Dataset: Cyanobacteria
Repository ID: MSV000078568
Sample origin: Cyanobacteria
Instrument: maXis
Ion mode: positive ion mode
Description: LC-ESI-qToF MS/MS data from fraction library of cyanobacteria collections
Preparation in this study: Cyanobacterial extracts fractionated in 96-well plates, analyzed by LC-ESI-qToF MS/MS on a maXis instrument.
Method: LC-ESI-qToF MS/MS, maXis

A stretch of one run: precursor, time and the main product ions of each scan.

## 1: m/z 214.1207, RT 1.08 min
strong (>30%): 137.0006 146.0054 176.0078
medium (5-30%): 97.9952 106.9989 107.9953 113.0567 137.9985 138.9618 143.0314 147.0033 147.1211 177.0070 195.9183

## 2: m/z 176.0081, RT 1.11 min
strong (>30%): 97.9928 106.9982 116.0035 136.9992 146.0044
medium (5-30%): 98.9952 101.0017 108.0030 108.9925 116.9993 134.9542 137.9981 140.0039 147.0047

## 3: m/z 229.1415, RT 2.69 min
strong (>30%): 229.1382
medium (5-30%): 109.1047 123.0807 141.0294 141.9529 145.0427 149.1319 154.0448 154.0967 183.0218 183.1044 190.0759 197.1152 227.0869

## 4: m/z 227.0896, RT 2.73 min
strong (>30%): 227.0877
medium (5-30%): 117.9571 147.0841 149.0968 157.0709 158.9598 163.1044 167.1045 180.0907 183.0865 187.0641 191.1060 221.0502 225.1076

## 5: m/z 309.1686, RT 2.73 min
strong (>30%): 307.1495 309.1661
medium (5-30%): 116.1054 139.0040 166.0937 189.0456 197.1156 230.9808 231.0960 233.1061 255.0887 291.1898 307.0716 307.1103

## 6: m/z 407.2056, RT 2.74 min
strong (>30%): 209.1121 211.0930 405.1822 407.2005
medium (5-30%): 105.0701 191.1045 197.1160 206.0930 210.1134 212.0994 214.1144 278.1014 309.1959 405.2335

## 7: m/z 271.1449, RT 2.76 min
strong (>30%): 228.0865 241.0951 271.1436
medium (5-30%): 192.1370 193.0836 224.0908 227.0804 229.2093 251.1356 251.1921 256.1179 269.0985 269.1288 269.1655

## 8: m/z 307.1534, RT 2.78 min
strong (>30%): 305.1326 307.1497
medium (5-30%): 121.0623 147.0763 149.1015 163.1121 185.0995 209.1156 227.0921 229.0810 241.1543 245.1249 290.1775 305.2213

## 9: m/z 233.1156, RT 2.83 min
strong (>30%): 233.1129
medium (5-30%): 121.0620 215.1374 231.0968
weak (<5%): 105.0721 143.0742 155.0891 164.0692 165.0547 189.0675 195.1640 199.0650 218.1142 231.1913

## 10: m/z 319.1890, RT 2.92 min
strong (>30%): 317.1671 317.2206 319.1863
medium (5-30%): 105.0667 162.9697 184.0763 211.0927 229.1378 240.9863 279.1568 301.1774 303.1535 317.1331 317.2534

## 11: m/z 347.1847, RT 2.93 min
strong (>30%): 105.0687 148.1091 287.9864 289.9899 305.0294 333.0222 345.1616 345.2505 347.1799
medium (5-30%): 127.1121 160.0777 190.1308 193.0937 319.0083

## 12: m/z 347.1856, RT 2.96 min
strong (>30%): 171.1002 275.2040 331.1855 345.1647 345.2088 345.2516
medium (5-30%): 105.0690 107.0849 119.0851 121.0608 135.0779 145.0966 313.1863 331.1552
